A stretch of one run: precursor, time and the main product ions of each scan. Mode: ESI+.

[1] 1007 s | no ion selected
(407.167,76) (420.909,75) (423.171,140) (430.985,88) (432.195,999) (433.204,490) (448.205,81) (458.330,99) (460.259,175) (463.334,89)
(470.264,406) (472.370,247) (486.186,145) (488.288,372) (506.083,81) (508.197,459) (509.435,120) (514.249,139) (516.417,109) (527.333,83)
(531.157,145) (532.280,789) (533.136,161) (536.283,190) (539.500,72) (546.751,95) (578.085,165) (588.919,122)

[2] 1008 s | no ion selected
(402.002,40) (420.268,94) (431.055,115) (432.202,999) (433.406,98) (435.085,160) (442.251,77) (444.353,94) (446.167,56) (458.321,192)
(459.149,40) (460.289,100) (470.417,55) (472.436,119) (486.265,363) (488.299,348) (489.408,62) (501.253,58) (507.973,256) (514.260,82)
(531.099,112) (532.194,515) (533.306,87) (534.387,64) (536.276,55) (537.117,47) (560.836,60) (567.917,47)

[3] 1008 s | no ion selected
(432.215,999) (434.412,79) (436.148,92) (442.167,111) (449.834,95) (458.509,244) (460.111,147) (463.238,103) (470.464,173) (471.208,88)
(472.211,187) (480.064,91) (483.000,113) (486.396,495) (488.213,420) (489.316,157) (506.668,194) (508.052,89) (512.368,76) (514.210,103)
(518.083,102) (522.335,99) (531.442,119) (532.269,973) (534.423,109) (554.085,87) (554.668,176) (555.260,103)

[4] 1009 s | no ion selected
(414.418,107) (422.917,140) (432.195,905) (433.233,136) (444.280,346) (455.667,223) (458.330,314) (460.232,124) (462.472,87) (463.417,79)
(470.228,443) (472.366,315) (473.167,90) (474.416,239) (476.213,124) (486.241,473) (487.298,122) (488.314,552) (489.500,89) (507.174,201)
(508.377,839) (509.167,79) (510.479,84) (532.230,999) (533.325,430) (534.230,191) (536.158,238) (561.669,103)

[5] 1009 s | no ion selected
(406.314,115) (431.230,39) (432.259,999) (433.107,174) (444.419,59) (446.174,47) (448.270,38) (458.214,77) (459.235,62) (460.059,88)
(466.257,108) (470.207,240) (471.115,41) (471.917,61) (472.565,50) (477.843,42) (483.731,213) (486.217,145) (487.412,84) (488.239,472)
(489.532,54) (490.418,47) (504.705,66) (508.403,210) (510.410,83) (532.190,328) (533.201,97) (580.750,54)

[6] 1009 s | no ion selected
(431.163,139) (432.233,999) (433.163,161) (437.214,163) (439.250,62) (444.286,92) (446.085,77) (453.244,75) (459.130,81) (463.500,77)
(470.207,221) (476.539,213) (481.587,64) (484.417,67) (486.257,121) (487.293,261) (488.262,378) (501.978,121) (504.251,78) (508.256,417)
(514.269,56) (531.143,106) (531.939,149) (532.449,462) (533.124,129) (536.359,129) (581.008,62) (583.845,60)

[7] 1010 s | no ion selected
(409.751,84) (430.333,73) (431.084,163) (432.175,999) (433.306,192) (434.363,63) (435.417,135) (443.096,87) (444.235,143) (458.306,149)
(460.216,111) (470.267,91) (471.334,113) (472.426,203) (473.004,66) (479.501,148) (482.417,78) (486.316,470) (487.377,93) (498.333,108)
(504.320,72) (508.232,204) (512.179,173) (532.182,556) (533.220,225) (534.197,203) (538.234,82) (565.419,67)

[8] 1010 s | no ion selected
(404.917,83) (415.417,74) (426.003,61) (429.751,60) (432.182,999) (433.106,114) (442.505,132) (444.164,96) (458.347,162) (459.176,144)
(461.268,72) (470.378,82) (476.217,166) (477.586,61) (480.414,72) (484.754,59) (486.269,335) (487.478,107) (488.299,228) (489.299,125)
(490.418,53) (508.355,497) (513.955,77) (532.272,321) (533.339,139) (535.501,51) (536.335,63) (562.333,52)

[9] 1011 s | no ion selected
(405.586,235) (431.303,262) (432.184,999) (433.248,432) (442.253,188) (444.343,248) (448.083,95) (458.181,384) (459.212,136) (460.269,308)
(469.435,135) (470.414,268) (472.316,171) (473.594,205) (481.765,228) (486.124,632) (488.281,351) (489.373,206) (504.224,133) (507.251,121)
(508.274,268) (509.256,295) (512.584,92) (514.038,175) (514.670,109) (532.158,767) (533.298,254) (598.335,128)

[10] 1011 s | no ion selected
(406.409,148) (408.170,95) (414.500,68) (432.217,999) (433.178,217) (444.290,130) (457.919,69) (458.443,69) (460.422,150) (471.302,88)
(472.283,166) (486.315,203) (487.333,118) (488.231,481) (489.234,124) (504.179,94) (508.301,211) (514.252,113) (516.333,87) (520.000,69)
(522.417,71) (530.500,72) (532.204,675) (533.399,144) (540.084,125) (559.156,260) (570.167,135) (593.506,70)

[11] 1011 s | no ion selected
(406.420,101) (409.199,180) (431.271,79) (432.180,999) (433.164,185) (448.389,90) (458.448,217) (459.000,86) (460.176,130) (465.333,65)
(470.330,88) (472.153,224) (473.391,80) (486.311,337) (488.435,178) (493.500,65) (502.112,59) (508.267,287) (509.149,207) (514.370,63)
(519.112,117) (520.253,104) (532.243,574) (533.286,373) (533.920,82) (535.335,160) (536.404,158) (537.501,104)

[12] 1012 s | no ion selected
(403.167,71) (411.634,115) (419.115,63) (432.219,999) (433.097,238) (434.167,66) (444.241,225) (445.262,93) (458.441,119) (459.183,71)
(460.523,138) (470.194,217) (471.220,131) (472.338,269) (486.243,290) (487.418,77) (488.155,227) (503.500,74) (504.255,117) (507.341,78)
(508.349,151) (509.597,102) (532.198,609) (533.301,175) (534.255,159) (552.649,81) (564.251,69) (591.917,64)

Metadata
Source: Mus musculus
MS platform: TSQ Altis
Preparation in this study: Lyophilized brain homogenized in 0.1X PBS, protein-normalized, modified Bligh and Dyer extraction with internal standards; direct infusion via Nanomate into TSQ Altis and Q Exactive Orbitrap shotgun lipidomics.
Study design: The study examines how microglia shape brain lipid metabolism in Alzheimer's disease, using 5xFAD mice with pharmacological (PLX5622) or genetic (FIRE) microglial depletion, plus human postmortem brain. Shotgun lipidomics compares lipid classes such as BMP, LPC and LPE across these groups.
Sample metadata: treatment: control diet (OpenStandard Diet); material: cerebrum (brain); chromatography: None (Direct infusion); sample source: Cerebrum
Dataset: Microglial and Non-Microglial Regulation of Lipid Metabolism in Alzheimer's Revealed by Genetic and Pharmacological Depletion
